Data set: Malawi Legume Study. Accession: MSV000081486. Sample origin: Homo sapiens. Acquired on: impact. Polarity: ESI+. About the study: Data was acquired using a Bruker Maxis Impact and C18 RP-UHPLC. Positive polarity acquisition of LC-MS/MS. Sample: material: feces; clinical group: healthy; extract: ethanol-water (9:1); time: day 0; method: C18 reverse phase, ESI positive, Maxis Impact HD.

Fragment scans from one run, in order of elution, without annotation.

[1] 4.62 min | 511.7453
(124.081,8)
(159.001,6)
(175.142,6)
(279.034,15)
(280.059,11)
(425.088,7)
(481.078,12)
(482.077,6)
(491.235,12)
(491.504,7)
(500.239,100)
(500.742,44)
(501.239,10)
(511.750,7)

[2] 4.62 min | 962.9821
(97.999,16)
(185.032,20)
(331.092,55)
(331.136,15)
(427.112,35)
(445.131,20)
(446.125,30)
(507.119,100)
(508.125,21)
(519.032,15)
(527.140,14)
(762.978,14)
(906.244,16)
(962.983,34)

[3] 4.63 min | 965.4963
(281.063,5)
(299.065,11)
(331.101,16)
(427.116,5)
(445.126,10)
(446.124,6)
(507.117,20)
(508.117,7)
(548.562,5)
(621.101,5)
(689.353,6)
(905.228,6)
(959.999,5)
(965.493,100)

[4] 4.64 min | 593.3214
(124.074,7)
(164.069,7)
(166.087,4)
(180.099,100)
(181.101,12)
(301.148,9)
(303.166,72)
(304.166,8)
(343.161,18)
(344.171,9)
(468.240,16)
(573.273,4)
(591.308,6)
(593.325,11)

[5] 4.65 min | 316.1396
(105.034,24)
(121.088,14)
(125.080,14)
(138.091,14)
(149.057,100)
(180.100,83)
(181.104,18)
(201.070,12)
(214.075,13)
(237.153,17)
(240.048,30)
(241.979,12)
(256.157,12)
(303.163,44)

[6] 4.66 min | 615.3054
(146.093,14)
(147.063,11)
(177.107,10)
(180.101,12)
(202.081,23)
(281.161,9)
(303.167,18)
(313.149,66)
(325.148,27)
(413.230,12)
(493.181,8)
(511.196,10)
(613.293,18)
(615.306,100)

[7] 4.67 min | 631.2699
(80.056,17)
(87.045,13)
(89.061,11)
(133.087,19)
(146.093,21)
(177.106,28)
(222.042,17)
(240.055,12)
(329.115,12)
(347.123,65)
(365.134,43)
(508.207,12)
(629.270,12)
(631.272,100)

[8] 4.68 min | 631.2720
(89.056,15)
(102.066,18)
(177.112,14)
(240.056,16)
(243.151,15)
(303.175,19)
(329.110,16)
(333.847,14)
(348.126,16)
(365.134,36)
(383.125,16)
(401.132,18)
(506.192,14)
(631.273,100)

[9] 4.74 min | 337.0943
(86.098,19)
(131.090,21)
(149.138,26)
(165.839,20)
(180.100,58)
(235.061,20)
(272.926,24)
(275.140,20)
(303.156,24)
(305.706,26)
(316.146,100)
(326.118,26)
(331.217,31)
(335.216,26)

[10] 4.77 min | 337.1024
(141.002,4)
(166.086,4)
(172.946,4)
(180.098,11)
(198.143,5)
(213.911,7)
(223.005,5)
(240.057,9)
(276.173,5)
(310.678,6)
(319.201,4)
(326.680,6)
(335.214,4)
(337.099,100)

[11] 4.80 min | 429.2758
(147.119,9)
(159.113,12)
(172.001,8)
(211.146,7)
(237.169,10)
(296.263,9)
(303.064,10)
(331.079,9)
(407.127,8)
(408.489,7)
(413.290,14)
(414.295,11)
(427.286,8)
(429.278,100)

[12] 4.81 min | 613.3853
(89.059,21)
(133.088,30)
(166.087,23)
(177.108,22)
(213.972,21)
(365.315,35)
(383.322,100)
(384.334,60)
(401.344,18)
(493.192,20)
(511.194,50)
(552.219,17)
(560.351,26)
(595.368,17)

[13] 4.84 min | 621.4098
(245.934,17)
(267.941,7)
(289.939,9)
(309.949,9)
(331.950,13)
(349.965,8)
(351.956,9)
(393.964,14)
(455.975,12)
(475.985,12)
(477.980,14)
(539.999,36)
(558.009,8)
(621.410,100)

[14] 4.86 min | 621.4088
(89.059,6)
(133.081,5)
(243.942,6)
(245.938,11)
(247.930,8)
(289.937,6)
(331.948,9)
(393.965,11)
(455.982,8)
(475.986,8)
(477.986,7)
(539.999,19)
(558.009,7)
(621.410,100)

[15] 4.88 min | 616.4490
(101.057,68)
(124.076,78)
(144.078,76)
(146.092,76)
(208.968,89)
(290.920,88)
(424.670,65)
(431.241,99)
(455.979,100)
(475.989,64)
(477.989,73)
(533.940,65)
(540.003,93)
(616.455,91)

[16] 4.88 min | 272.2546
(79.053,7)
(86.060,4)
(88.076,5)
(116.928,4)
(158.930,6)
(230.133,5)
(242.948,5)
(254.145,7)
(254.190,5)
(254.244,100)
(255.249,26)
(256.256,6)
(262.151,4)
(272.258,26)

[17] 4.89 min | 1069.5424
(127.038,23)
(129.050,18)
(145.048,25)
(217.195,35)
(405.352,44)
(423.355,100)
(424.361,49)
(567.394,56)
(568.404,24)
(585.414,21)
(743.426,25)
(761.437,41)
(923.491,31)
(1069.553,34)

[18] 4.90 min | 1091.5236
(145.048,4)
(263.733,5)
(331.098,10)
(427.107,8)
(445.129,15)
(507.130,20)
(508.123,8)
(525.138,7)
(676.219,5)
(791.174,5)
(1027.029,5)
(1033.455,4)
(1046.831,5)
(1091.523,100)

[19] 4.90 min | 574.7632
(127.036,32)
(133.083,14)
(219.008,11)
(257.822,11)
(279.034,15)
(395.059,14)
(425.091,13)
(481.081,55)
(482.079,16)
(491.234,14)
(554.238,15)
(563.253,100)
(563.756,69)
(564.261,12)

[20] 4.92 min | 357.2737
(81.070,9)
(147.114,10)
(149.131,17)
(153.089,9)
(161.127,10)
(187.143,10)
(193.122,8)
(195.134,9)
(215.052,8)
(217.192,8)
(261.181,10)
(275.202,7)
(342.194,9)
(357.272,100)

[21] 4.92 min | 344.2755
(85.028,18)
(97.101,4)
(109.095,5)
(140.988,7)
(175.015,5)
(206.066,4)
(211.031,5)
(233.125,5)
(240.228,6)
(255.093,4)
(316.215,5)
(326.318,7)
(342.259,6)
(344.277,100)

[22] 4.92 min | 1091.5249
(145.046,6)
(331.091,5)
(332.095,6)
(436.829,5)
(445.124,7)
(446.132,5)
(463.141,5)
(507.130,27)
(532.324,4)
(566.877,4)
(1017.003,5)
(1053.986,6)
(1089.003,7)
(1091.525,100)

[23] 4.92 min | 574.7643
(89.058,10)
(161.015,13)
(279.034,20)
(335.983,15)
(377.775,13)
(413.237,10)
(425.084,11)
(481.064,19)
(511.198,10)
(541.921,11)
(554.743,12)
(563.259,100)
(563.753,77)
(564.276,16)

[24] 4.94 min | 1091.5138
(229.122,6)
(331.100,12)
(379.084,6)
(383.085,8)
(426.113,8)
(445.122,6)
(472.116,7)
(507.037,9)
(507.131,9)
(508.111,11)
(627.602,6)
(952.100,7)
(1022.366,7)
(1091.528,100)

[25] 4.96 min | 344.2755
(85.026,29)
(105.031,2)
(124.090,2)
(155.143,2)
(163.071,3)
(215.095,2)
(240.227,3)
(283.208,3)
(285.198,8)
(286.208,5)
(302.672,2)
(322.046,2)
(324.277,2)
(344.275,100)

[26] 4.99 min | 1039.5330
(127.039,17)
(145.048,31)
(203.182,15)
(279.104,18)
(405.345,14)
(423.357,100)
(424.360,30)
(567.398,52)
(568.387,32)
(581.378,15)
(599.393,13)
(725.421,12)
(731.472,14)
(743.432,26)

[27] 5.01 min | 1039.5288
(130.052,13)
(141.017,26)
(145.046,33)
(147.062,25)
(201.162,16)
(203.177,17)
(229.195,14)
(405.348,23)
(423.355,100)
(424.360,30)
(567.395,30)
(568.399,52)
(731.479,15)
(744.427,14)

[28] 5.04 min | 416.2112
(81.032,4)
(85.026,3)
(87.043,2)
(101.061,2)
(119.084,100)
(120.087,12)
(135.078,15)
(237.028,2)
(307.230,2)
(331.110,2)
(339.222,3)
(367.980,2)
(388.998,2)
(405.026,3)

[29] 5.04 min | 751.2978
(97.070,10)
(190.120,9)
(191.998,9)
(253.011,9)
(437.130,17)
(437.184,100)
(438.194,38)
(439.199,12)
(462.926,8)
(478.669,8)
(517.246,8)
(530.509,7)
(747.898,9)
(749.315,11)

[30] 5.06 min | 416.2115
(107.082,13)
(117.069,12)
(118.060,9)
(119.085,100)
(120.090,15)
(135.079,22)
(147.061,10)
(185.024,11)
(202.162,13)
(243.174,15)
(359.111,11)
(373.263,9)
(378.156,9)
(397.140,11)

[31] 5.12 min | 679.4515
(155.096,3)
(234.152,3)
(285.241,3)
(375.029,3)
(395.208,3)
(465.198,3)
(480.787,3)
(495.946,3)
(538.497,3)
(567.304,3)
(597.501,3)
(655.078,2)
(677.679,3)
(679.451,100)

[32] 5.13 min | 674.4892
(99.983,68)
(112.048,70)
(124.082,73)
(127.005,73)
(133.084,64)
(166.061,68)
(168.942,64)
(177.103,73)
(204.085,68)
(404.821,77)
(501.023,75)
(651.450,73)
(652.350,73)
(670.348,100)

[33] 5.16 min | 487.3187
(124.082,10)
(162.111,44)
(163.115,18)
(172.929,11)
(225.119,11)
(225.165,10)
(256.134,10)
(262.915,11)
(291.062,10)
(379.145,11)
(387.673,16)
(444.468,11)
(482.270,13)
(487.318,100)

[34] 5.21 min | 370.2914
(85.028,45)
(97.062,6)
(121.108,8)
(147.120,12)
(180.151,7)
(311.179,9)
(311.216,7)
(311.239,7)
(326.887,8)
(351.048,7)
(356.143,10)
(356.202,7)
(368.276,15)
(370.291,100)

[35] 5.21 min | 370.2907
(85.027,24)
(137.098,4)
(265.067,4)
(290.077,4)
(309.167,4)
(311.086,4)
(311.220,5)
(324.189,4)
(338.993,4)
(339.022,4)
(350.706,4)
(356.211,9)
(368.280,10)
(370.291,100)

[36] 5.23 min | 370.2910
(85.026,12)
(132.014,8)
(135.115,6)
(235.115,5)
(292.975,5)
(299.673,5)
(307.141,7)
(308.893,7)
(311.227,7)
(351.300,7)
(356.212,9)
(357.208,6)
(357.794,5)
(370.291,100)

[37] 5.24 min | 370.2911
(85.028,31)
(142.002,5)
(159.037,4)
(183.051,4)
(247.929,4)
(258.165,4)
(268.263,4)
(277.199,4)
(311.225,5)
(338.995,4)
(349.002,7)
(356.209,5)
(359.993,4)
(370.292,100)

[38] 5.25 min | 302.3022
(86.988,6)
(112.109,5)
(173.192,6)
(188.025,5)
(202.113,5)
(205.037,6)
(218.188,4)
(225.028,7)
(263.100,5)
(266.164,5)
(280.151,11)
(282.921,5)
(284.134,4)
(302.302,100)

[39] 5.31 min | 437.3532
(95.085,17)
(133.099,15)
(161.132,14)
(177.168,14)
(254.851,19)
(310.070,14)
(357.284,13)
(365.304,23)
(383.330,100)
(384.330,41)
(385.345,21)
(401.338,26)
(435.292,19)
(435.330,18)

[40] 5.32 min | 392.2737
(83.085,9)
(85.027,33)
(85.099,9)
(123.119,10)
(184.069,15)
(189.162,9)
(311.211,10)
(333.202,18)
(335.208,12)
(345.126,9)
(352.219,11)
(367.066,9)
(390.244,12)
(392.278,100)

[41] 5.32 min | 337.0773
(74.925,59)
(99.977,61)
(110.073,56)
(145.008,61)
(266.193,78)
(270.170,63)
(271.078,100)
(274.096,66)
(275.113,59)
(305.058,93)
(314.061,71)
(314.777,61)
(327.135,78)
(331.218,63)

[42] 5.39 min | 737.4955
(153.022,2)
(360.872,3)
(389.255,3)
(445.041,2)
(474.860,2)
(483.130,3)
(627.036,2)
(645.043,2)
(692.009,3)
(696.401,2)
(707.188,2)
(724.912,3)
(735.485,3)
(737.495,100)

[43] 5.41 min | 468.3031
(85.104,9)
(104.104,24)
(105.110,9)
(125.000,26)
(184.072,100)
(185.069,11)
(258.109,17)
(269.301,16)
(285.236,11)
(322.263,9)
(416.078,10)
(423.904,8)
(437.156,11)
(468.302,81)

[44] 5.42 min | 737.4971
(74.974,2)
(104.107,2)
(184.076,4)
(224.939,2)
(332.783,3)
(372.906,3)
(555.136,2)
(571.975,3)
(623.518,2)
(637.048,3)
(691.013,2)
(721.174,2)
(735.808,3)
(737.494,100)

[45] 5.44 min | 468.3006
(86.101,6)
(104.107,12)
(155.010,6)
(184.072,67)
(222.973,5)
(223.944,5)
(302.165,6)
(326.311,5)
(346.163,6)
(366.070,5)
(382.016,4)
(408.982,4)
(421.118,7)
(468.305,100)

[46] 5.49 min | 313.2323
(77.029,3)
(97.992,4)
(130.074,4)
(139.113,4)
(149.060,16)
(157.156,4)
(198.975,3)
(201.102,3)
(251.106,3)
(288.116,5)
(294.195,5)
(303.971,5)
(311.154,10)
(313.233,100)

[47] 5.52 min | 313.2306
(113.029,6)
(149.058,18)
(175.147,5)
(183.172,5)
(202.055,5)
(251.188,4)
(261.020,6)
(275.181,5)
(279.143,5)
(283.098,6)
(283.866,4)
(300.964,6)
(311.249,7)
(313.234,100)

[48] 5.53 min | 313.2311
(105.033,12)
(129.070,5)
(129.106,7)
(149.055,18)
(191.061,6)
(194.947,8)
(219.012,5)
(230.905,6)
(237.066,7)
(283.133,9)
(295.273,6)
(307.162,5)
(311.212,7)
(313.233,100)

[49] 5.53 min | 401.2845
(121.099,5)
(136.081,7)
(151.986,7)
(226.920,6)
(303.145,6)
(323.127,5)
(332.938,5)
(338.978,10)
(351.224,10)
(363.238,5)
(367.070,6)
(399.236,7)
(399.306,11)
(401.282,100)

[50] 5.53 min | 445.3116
(91.048,8)
(129.062,10)
(164.098,12)
(167.105,8)
(178.888,10)
(225.174,9)
(255.210,8)
(271.233,12)
(321.241,12)
(424.994,10)
(428.358,9)
(429.292,10)
(437.186,10)
(445.316,100)

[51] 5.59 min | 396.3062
(85.028,22)
(122.028,7)
(152.108,5)
(157.007,6)
(177.001,7)
(193.888,6)
(213.165,8)
(223.987,6)
(224.154,6)
(229.972,6)
(322.086,6)
(364.160,6)
(370.855,6)
(396.307,100)

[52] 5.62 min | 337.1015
(96.042,5)
(139.004,7)
(178.994,5)
(180.099,5)
(197.985,5)
(261.106,12)
(263.019,5)
(269.986,5)
(283.106,5)
(318.152,5)
(320.196,7)
(335.140,5)
(335.231,7)
(337.104,100)

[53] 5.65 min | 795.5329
(99.082,4)
(142.942,4)
(184.074,3)
(239.081,4)
(347.206,4)
(377.190,4)
(391.165,3)
(499.002,3)
(527.284,3)
(620.388,3)
(656.855,4)
(659.254,3)
(738.291,3)
(795.537,100)

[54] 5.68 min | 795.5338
(211.970,2)
(289.913,2)
(291.306,2)
(323.030,2)
(337.048,2)
(366.139,2)
(370.193,2)
(389.260,2)
(515.210,2)
(608.147,2)
(717.384,2)
(791.578,2)
(793.470,2)
(795.536,100)

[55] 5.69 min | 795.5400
(117.093,2)
(133.088,2)
(196.074,2)
(207.107,2)
(258.931,2)
(299.954,2)
(362.845,2)
(538.518,2)
(539.383,2)
(710.785,2)
(718.213,2)
(791.581,2)
(792.593,2)
(795.534,100)

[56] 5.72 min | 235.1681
(104.953,5)
(123.047,6)
(131.004,5)
(157.100,5)
(158.926,6)
(176.072,6)
(179.105,15)
(194.965,4)
(203.021,4)
(206.926,4)
(207.238,5)
(216.081,4)
(220.937,4)
(235.166,100)

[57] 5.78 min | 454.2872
(129.109,6)
(144.075,5)
(161.090,4)
(196.941,4)
(215.033,5)
(222.112,4)
(274.950,5)
(313.272,100)
(314.275,30)
(322.104,4)
(322.662,5)
(335.010,4)
(434.266,4)
(452.275,4)

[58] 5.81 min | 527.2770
(142.938,100)
(159.004,8)
(167.069,7)
(229.208,10)
(295.071,8)
(296.941,8)
(341.302,45)
(342.315,14)
(352.966,9)
(389.065,10)
(421.273,11)
(488.006,7)
(508.302,13)
(527.275,23)

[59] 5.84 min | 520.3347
(102.066,5)
(104.089,4)
(104.107,18)
(124.998,7)
(175.069,4)
(184.071,100)
(185.078,7)
(258.104,6)
(326.898,4)
(405.242,4)
(445.118,4)
(475.913,5)
(503.325,4)
(520.338,81)

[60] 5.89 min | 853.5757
(104.112,11)
(134.926,10)
(142.945,11)
(150.138,9)
(211.123,12)
(229.117,12)
(243.012,9)
(277.180,9)
(351.881,8)
(353.851,10)
(589.971,9)
(659.248,10)
(725.686,8)
(853.585,100)

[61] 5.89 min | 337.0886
(85.103,64)
(123.120,89)
(147.082,47)
(221.026,49)
(241.931,60)
(244.889,57)
(261.151,47)
(271.059,47)
(277.170,77)
(287.072,66)
(318.172,60)
(319.704,60)
(320.287,49)
(331.216,100)

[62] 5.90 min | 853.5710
(123.944,7)
(146.966,7)
(162.094,6)
(175.105,5)
(216.100,6)
(232.976,5)
(295.103,6)
(332.915,5)
(380.195,9)
(471.794,6)
(500.985,6)
(501.254,6)
(746.311,7)
(853.575,100)

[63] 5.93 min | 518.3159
(76.968,10)
(146.983,27)
(147.172,10)
(162.008,10)
(164.990,13)
(184.072,55)
(313.272,46)
(314.278,20)
(337.211,10)
(368.945,9)
(459.245,27)
(502.332,12)
(515.326,11)
(518.317,100)

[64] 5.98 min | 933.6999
(243.088,7)
(261.104,9)
(319.195,10)
(337.203,60)
(338.211,12)
(343.222,13)
(355.213,100)
(356.219,12)
(357.218,5)
(373.225,5)
(635.354,4)
(635.451,97)
(636.452,40)
(637.456,8)

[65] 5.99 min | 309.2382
(99.075,9)
(147.088,13)
(153.125,11)
(181.013,10)
(183.211,9)
(251.240,15)
(256.117,9)
(261.076,12)
(269.248,19)
(276.858,13)
(277.163,11)
(293.250,10)
(307.316,12)
(309.241,100)

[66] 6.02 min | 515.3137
(86.095,13)
(142.029,8)
(143.028,10)
(231.003,6)
(242.050,7)
(313.275,8)
(353.160,8)
(426.273,7)
(457.312,7)
(459.032,8)
(459.241,9)
(504.253,7)
(513.805,12)
(515.315,100)

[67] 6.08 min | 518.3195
(86.096,5)
(104.107,61)
(146.978,7)
(184.073,16)
(240.098,6)
(242.284,6)
(313.271,11)
(407.214,4)
(459.245,55)
(460.250,17)
(515.310,17)
(515.821,4)
(516.319,6)
(518.314,100)

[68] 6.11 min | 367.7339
(104.104,15)
(156.041,14)
(184.070,38)
(257.140,16)
(266.142,18)
(275.149,98)
(276.153,16)
(276.868,24)
(277.153,100)
(286.158,14)
(293.163,21)
(297.159,16)
(301.138,17)
(303.148,26)

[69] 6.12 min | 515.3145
(86.095,11)
(104.107,72)
(105.109,6)
(146.980,11)
(180.958,3)
(216.978,4)
(313.273,20)
(314.273,4)
(459.244,74)
(460.248,12)
(478.324,4)
(485.767,5)
(513.811,6)
(515.314,100)

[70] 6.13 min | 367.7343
(136.927,23)
(158.021,24)
(178.053,23)
(184.075,81)
(189.164,35)
(198.959,24)
(216.982,53)
(267.795,27)
(275.150,58)
(276.157,24)
(277.153,100)
(286.161,27)
(306.157,24)
(366.134,47)

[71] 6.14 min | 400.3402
(83.090,8)
(85.028,55)
(100.107,7)
(129.083,7)
(144.103,18)
(166.959,8)
(255.205,8)
(283.260,7)
(296.264,7)
(357.227,10)
(371.168,8)
(391.174,7)
(398.330,39)
(400.336,100)

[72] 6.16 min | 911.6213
(104.104,15)
(126.087,7)
(177.112,8)
(184.076,14)
(432.778,9)
(480.812,9)
(495.244,9)
(496.345,9)
(519.314,11)
(527.637,9)
(549.118,8)
(804.247,7)
(834.698,7)
(911.617,100)

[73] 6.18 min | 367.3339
(81.068,15)
(95.084,17)
(109.102,14)
(123.115,18)
(132.016,14)
(133.098,11)
(194.936,11)
(204.179,17)
(227.183,16)
(230.199,11)
(285.258,11)
(315.104,12)
(365.139,19)
(367.332,100)

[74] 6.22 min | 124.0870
(107.059,6)
(124.086,100)

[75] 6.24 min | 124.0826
(84.956,5)
(105.031,5)
(124.086,100)

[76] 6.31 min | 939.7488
(321.209,8)
(339.220,37)
(340.222,9)
(345.237,20)
(357.230,46)
(358.232,8)
(375.240,20)
(376.244,3)
(639.484,100)
(640.487,37)
(641.490,9)

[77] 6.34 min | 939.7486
(321.210,9)
(339.220,40)
(340.223,6)
(345.236,15)
(357.230,43)
(358.232,8)
(375.240,22)
(376.244,4)
(639.484,100)
(640.488,37)
(641.488,8)

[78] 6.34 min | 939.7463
(321.209,8)
(339.219,28)
(340.224,4)
(345.237,9)
(357.230,31)
(358.234,5)
(375.240,13)
(376.243,3)
(639.484,100)
(640.486,36)
(641.490,8)
(643.473,2)

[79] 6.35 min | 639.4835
(321.211,13)
(339.078,2)
(339.220,100)
(340.224,21)
(341.226,3)
(345.237,5)
(357.230,95)
(358.235,18)
(359.236,3)
(361.207,2)
(375.239,27)
(376.245,7)
(636.356,2)
(639.484,92)

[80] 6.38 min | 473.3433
(85.027,9)
(99.084,6)
(120.088,6)
(152.002,6)
(283.223,6)
(295.958,6)
(299.262,12)
(305.153,6)
(327.238,7)
(345.238,7)
(355.221,7)
(399.184,6)
(451.240,6)
(473.345,100)

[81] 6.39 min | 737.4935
(124.031,7)
(184.073,49)
(221.135,9)
(249.149,7)
(307.123,8)
(313.187,10)
(313.272,9)
(471.837,9)
(541.326,8)
(569.178,8)
(680.337,7)
(686.172,9)
(734.552,10)
(737.502,100)

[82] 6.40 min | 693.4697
(367.178,10)
(432.939,8)
(433.307,6)
(552.471,8)
(552.531,12)
(553.546,10)
(574.922,8)
(586.135,7)
(600.533,7)
(631.440,6)
(652.238,7)
(690.974,6)
(691.742,6)
(693.473,100)

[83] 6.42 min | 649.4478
(117.959,5)
(207.001,9)
(269.212,5)
(314.849,5)
(338.098,6)
(367.345,5)
(492.399,5)
(507.010,5)
(509.469,6)
(595.745,6)
(601.328,6)
(603.286,7)
(646.476,5)
(649.446,100)

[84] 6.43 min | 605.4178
(89.060,5)
(134.095,6)
(144.103,6)
(162.947,5)
(181.025,5)
(201.065,5)
(229.129,4)
(278.091,5)
(419.228,4)
(432.167,6)
(460.221,6)
(544.335,5)
(586.859,6)
(605.421,100)

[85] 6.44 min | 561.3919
(105.118,4)
(140.931,3)
(144.072,4)
(421.049,3)
(425.243,6)
(426.170,6)
(495.323,3)
(501.187,4)
(510.000,3)
(558.404,4)
(559.233,3)
(559.338,4)
(559.394,5)
(561.397,100)

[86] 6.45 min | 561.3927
(89.053,3)
(133.083,4)
(162.109,3)
(226.942,5)
(260.891,4)
(358.019,4)
(361.201,4)
(390.658,4)
(415.890,5)
(439.180,5)
(461.651,4)
(464.328,4)
(510.238,4)
(561.396,100)

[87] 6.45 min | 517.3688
(104.107,14)
(184.070,16)
(248.039,6)
(262.126,5)
(265.918,5)
(301.084,5)
(313.276,6)
(399.137,5)
(419.181,5)
(420.674,5)
(459.250,8)
(460.221,6)
(467.213,5)
(517.370,100)

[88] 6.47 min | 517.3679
(104.103,10)
(125.000,6)
(168.108,6)
(184.070,8)
(198.971,6)
(313.270,9)
(382.272,5)
(383.427,7)
(456.292,6)
(459.254,19)
(460.245,15)
(494.129,6)
(504.345,7)
(517.369,100)

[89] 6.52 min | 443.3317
(85.028,6)
(85.075,6)
(119.048,6)
(155.012,14)
(158.971,7)
(165.091,26)
(244.010,7)
(269.075,6)
(275.306,7)
(301.118,8)
(371.671,6)
(383.357,6)
(441.262,14)
(443.337,100)

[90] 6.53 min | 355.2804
(92.056,7)
(95.040,5)
(97.044,6)
(111.117,5)
(127.084,6)
(184.070,7)
(221.017,6)
(243.027,6)
(263.231,5)
(293.091,6)
(310.267,7)
(313.288,6)
(353.241,7)
(355.282,100)

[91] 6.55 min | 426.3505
(81.071,2)
(85.029,36)
(86.034,2)
(95.088,2)
(123.113,1)
(144.101,2)
(184.071,1)
(269.175,2)
(294.087,2)
(328.011,2)
(368.312,2)
(423.764,2)
(424.341,19)
(426.357,100)
